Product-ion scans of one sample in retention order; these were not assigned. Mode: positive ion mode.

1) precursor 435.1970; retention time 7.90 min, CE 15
m/z 104.071 ... 100.0, 109.102 ... 64.8, 143.816 ... 75.7, 148.992 ... 59.5, 171.086 ... 56.7, 207.068 ... 43.2, 240.842 ... 64.8, 269.180 ... 54.1, 276.315 ... 97.3, 351.027 ... 51.4, 362.851 ... 37.8

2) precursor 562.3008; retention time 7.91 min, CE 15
m/z 229.223 ... 74.2, 340.015 ... 83.9, 345.145 ... 64.5, 346.790 ... 100.0, 380.934 ... 74.2, 389.233 ... 58.1, 516.600 ... 48.4

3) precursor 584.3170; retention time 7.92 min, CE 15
m/z 183.067 ... 38.5, 193.028 ... 48.7, 194.936 ... 38.5, 254.140 ... 100.0, 262.827 ... 43.6, 362.142 ... 35.9, 383.826 ... 48.7, 409.283 ... 48.7, 419.248 ... 41.0, 502.233 ... 51.3

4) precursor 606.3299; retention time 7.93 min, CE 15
m/z 138.095 ... 100.0, 288.801 ... 35.7, 333.060 ... 85.7, 358.992 ... 45.2, 416.327 ... 42.8, 526.074 ... 78.6, 527.255 ... 73.8, 547.041 ... 52.4

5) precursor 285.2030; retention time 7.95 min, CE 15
m/z 115.868 ... 8.1, 115.966 ... 14.6, 147.104 ... 7.8, 148.854 ... 9.3, 156.147 ... 5.8, 166.076 ... 7.6, 174.864 ... 10.3, 178.187 ... 7.8, 181.912 ... 8.1, 183.166 ... 5.8, 185.808 ... 6.8, 193.079 ... 5.8, 203.969 ... 8.1, 217.225 ... 6.3, 221.080 ... 5.0, 226.989 ... 5.3, 227.823 ... 6.6, 233.026 ... 12.9, 248.861 ... 7.8, 248.963 ... 8.6, 254.206 ... 5.0, 260.125 ... 12.6, 267.258 ... 5.5, 274.696 ... 12.1, 276.287 ... 9.6, 278.153 ... 5.3, 281.797 ... 7.6, 285.204 ... 100.0

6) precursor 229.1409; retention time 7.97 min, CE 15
m/z 110.876 ... 41.9, 120.993 ... 20.3, 132.083 ... 55.4, 135.081 ... 25.7, 151.039 ... 20.3, 172.048 ... 33.8, 174.129 ... 41.9, 196.064 ... 21.6, 229.138 ... 100.0

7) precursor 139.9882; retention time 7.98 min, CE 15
m/z 140.118 ... 100.0

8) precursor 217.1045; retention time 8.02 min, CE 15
m/z 120.081 ... 86.9, 128.062 ... 53.0, 129.071 ... 47.7, 131.087 ... 100.0, 133.049 ... 92.3, 135.078 ... 86.8, 137.059 ... 48.7, 139.008 ... 41.0, 144.057 ... 71.8, 158.089 ... 43.6, 177.093 ... 79.5, 179.801 ... 66.7, 194.097 ... 66.7, 199.990 ... 38.5, 203.110 ... 35.9

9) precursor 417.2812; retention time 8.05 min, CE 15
m/z 105.070 ... 70.9, 149.059 ... 58.1, 151.145 ... 96.8, 167.187 ... 45.2, 171.061 ... 51.6, 196.977 ... 61.3, 225.104 ... 74.2, 279.217 ... 51.6, 282.049 ... 48.4, 295.137 ... 58.1, 299.187 ... 80.7, 313.167 ... 61.3, 330.213 ... 100.0, 332.407 ... 51.6, 339.060 ... 64.5, 360.798 ... 48.4, 398.094 ... 54.8, 403.269 ... 64.5

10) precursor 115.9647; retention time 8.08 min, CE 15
m/z 100.702 ... 50.0, 101.227 ... 43.8, 105.979 ... 100.0, 106.291 ... 90.6, 107.882 ... 90.6, 112.065 ... 71.7

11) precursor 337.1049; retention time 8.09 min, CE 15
m/z 109.027 ... 35.2, 110.974 ... 36.2, 135.114 ... 59.6, 141.023 ... 100.0, 144.094 ... 42.5, 156.908 ... 29.8, 170.024 ... 31.9, 178.155 ... 35.4, 208.082 ... 42.6, 216.824 ... 29.8, 222.087 ... 31.9, 225.116 ... 34.0, 232.995 ... 40.4, 233.128 ... 44.7, 236.817 ... 34.0, 241.158 ... 48.9, 274.746 ... 53.2, 295.710 ... 40.4, 297.808 ... 31.9, 322.272 ... 40.4, 325.694 ... 40.4, 327.654 ... 31.9

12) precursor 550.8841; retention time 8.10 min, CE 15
m/z 217.054 ... 58.0, 245.120 ... 100.0, 280.084 ... 52.0, 282.810 ... 40.0, 304.118 ... 56.0, 308.799 ... 72.0, 323.166 ... 48.0, 324.743 ... 46.0, 328.192 ... 30.0, 374.796 ... 28.0, 388.792 ... 64.0, 392.326 ... 48.0, 410.309 ... 52.0, 410.429 ... 60.0, 416.861 ... 34.0, 418.320 ... 40.0, 422.002 ... 30.0, 446.220 ... 60.0, 463.791 ... 32.0, 468.386 ... 48.0, 484.689 ... 30.0, 491.443 ... 48.0, 501.734 ... 38.0, 503.221 ... 36.0, 504.999 ... 68.0, 511.004 ... 88.0, 545.720 ... 30.0, 550.890 ... 94.0

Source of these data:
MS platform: Waters SYNAPT G2-S
